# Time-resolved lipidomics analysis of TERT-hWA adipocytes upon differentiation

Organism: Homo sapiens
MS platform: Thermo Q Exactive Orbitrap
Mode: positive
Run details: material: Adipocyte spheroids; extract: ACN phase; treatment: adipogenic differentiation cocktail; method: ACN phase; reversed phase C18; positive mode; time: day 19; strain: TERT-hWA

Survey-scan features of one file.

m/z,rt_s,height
385.2355,279,8.2e4
425.3056,279,7.4e4
430.4092,279,4.5e4
272.9448,279,2.8e4
392.3739,282,1.7e5
363.2532,282,1.5e5
365.3459,282,1.1e5
347.3159,282,8.9e4
486.3587,282,4.6e4
427.2458,282,3.1e4
283.1906,282,2.8e4
269.1750,282,2.8e4
311.2949,282,2.4e4
920.6894,284,1.6e5
353.2667,284,6.3e4
293.1963,284,3.2e4
604.7907,284,3.1e4
386.3265,287,1.4e5
409.3141,287,7.4e4
334.2953,287,3.0e4
348.3475,290,1.8e5
389.2092,290,1.5e5
303.2897,290,1.5e5
325.2716,290,6.7e4
405.1830,290,6.1e4
390.2493,290,3.4e4
331.2027,290,3.2e4
285.1313,290,2.6e4
480.3894,292,3.5e4
300.1810,292,3.4e4
252.1811,292,2.7e4
548.3945,295,1.3e5
453.8615,295,3.0e4
533.7187,298,1.7e5
384.3477,298,1.5e5
416.3374,298,1.1e5
437.2675,298,1.1e5
263.0819,298,6.1e4
359.2543,298,5.1e4
450.3797,298,4.4e4
479.3929,298,3.6e4
769.5478,300,1.5e5
429.4058,300,1.5e5
766.7792,300,3.9e4
928.5063,300,3.5e4
560.8727,300,3.0e4
406.3297,303,1.8e5
336.2384,303,3.2e4
834.7658,303,3.0e4
292.8638,306,5.8e4
911.5288,306,3.9e4
955.4982,306,3.4e4
340.3943,308,8.2e4
385.3511,308,4.6e4
444.2874,308,3.8e4
364.2568,308,3.6e4
278.2693,308,3.1e4
251.1644,308,2.8e4
377.2692,311,6.7e4
927.5032,311,6.1e4
395.3044,311,3.7e4
508.3774,311,3.5e4
313.1625,311,3.5e4
486.7981,311,3.3e4
271.2270,311,3.3e4
360.2385,311,3.2e4
308.2072,311,3.2e4
310.2229,311,3.0e4
399.1783,311,2.9e4
309.2830,311,2.9e4
479.3860,314,4.4e4
906.5734,314,4.1e4
886.7693,314,2.6e4
317.3054,316,1.3e5
466.3298,316,8.4e4
362.3632,316,7.8e4
473.3823,316,6.1e4
538.3879,316,5.7e4
339.2878,316,5.1e4
644.8322,316,3.1e4
293.1731,319,3.8e4
896.7971,319,3.6e4
357.3003,319,3.4e4
343.2846,319,2.9e4
444.3234,322,4.9e4
406.3522,322,4.8e4
388.2548,322,3.5e4
510.3932,324,4.3e4
399.2666,324,4.0e4
317.8859,324,3.9e4
408.9192,324,3.1e4
413.3041,327,4.1e4
620.7761,327,4.0e4
818.7814,327,3.8e4
564.8143,327,3.2e4
524.4524,330,1.6e5
310.3107,330,6.2e4
552.7889,330,4.0e4
752.7913,330,3.9e4
309.2041,330,3.5e4
426.8422,332,1.3e5
328.3211,332,1.1e5
318.2279,332,6.2e4
413.2438,332,5.9e4
362.3268,332,5.3e4
392.2662,332,5.2e4
418.8105,332,4.3e4
474.3797,335,3.6e4
421.8888,335,3.1e4
480.4265,338,1.6e5
369.8883,338,7.4e4
630.8052,338,6.6e4
470.8126,338,4.0e4
538.8003,338,3.9e4
410.8568,341,1.7e5
478.3534,341,8.5e4
473.3225,341,7.4e4
261.1487,341,5.8e4
404.2645,341,5.0e4
290.1600,341,3.9e4
464.3947,341,3.4e4
330.3005,341,3.3e4
330.2639,341,3.3e4
378.3218,341,3.2e4
481.2550,343,1.5e5
436.3116,343,1.5e5
358.8544,343,1.5e5
300.2172,343,1.5e5
391.2583,343,1.5e5
546.4079,343,1.4e5
391.2638,343,1.2e5
436.3178,343,1.2e5
532.3924,343,9.6e4
290.1964,343,8.2e4
798.5901,343,7.9e4
391.3188,343,6.8e4
436.3829,343,6.4e4
350.2178,343,6.3e4
364.2337,343,5.7e4
360.8508,343,5.2e4
524.3951,343,5.0e4
276.1809,343,4.6e4
468.8157,343,4.4e4
360.2383,343,4.3e4
294.1917,343,3.6e4
336.2384,343,3.6e4
436.4002,346,1.3e5
483.8788,346,1.1e5
420.3689,346,1.1e5
405.3002,346,1.0e5
562.8178,346,8.7e4
520.3637,346,5.5e4
316.2486,346,5.2e4
400.8282,346,4.9e4
390.2494,346,4.5e4
269.1749,346,4.1e4
292.2121,346,3.5e4
453.8612,346,3.3e4
478.8446,349,1.3e5
461.3642,349,1.3e5
444.4047,349,1.2e5
494.8300,349,1.0e5
458.4207,349,1.0e5
472.4366,349,9.6e4
430.3896,349,8.7e4
592.4033,349,5.8e4
282.8351,349,4.3e4
302.2330,349,3.9e4
280.2123,349,3.6e4
295.2268,349,3.4e4
308.2072,349,3.2e4
327.3817,349,3.2e4
572.8472,352,1.0e5
465.2987,352,6.2e4
444.3689,352,5.8e4
536.8034,352,4.0e4
430.8415,352,3.7e4
328.2484,352,3.2e4
325.1628,352,2.9e4
401.3417,354,1.4e5
871.5614,354,7.0e4
752.7916,354,4.5e4
258.1704,354,4.5e4
313.2361,354,3.1e4
298.3108,354,3.1e4
1110.6861,357,4.6e4
541.4510,357,3.8e4
427.2826,360,5.6e4
1103.6230,360,4.3e4
379.2822,360,3.7e4
492.8853,360,3.6e4
491.3491,360,3.6e4
606.7879,360,3.0e4
563.3703,362,1.1e5
518.3765,362,7.2e4
300.1810,362,4.7e4
428.8390,362,4.7e4
461.3095,362,4.3e4
872.5657,362,3.7e4
563.8213,362,3.6e4
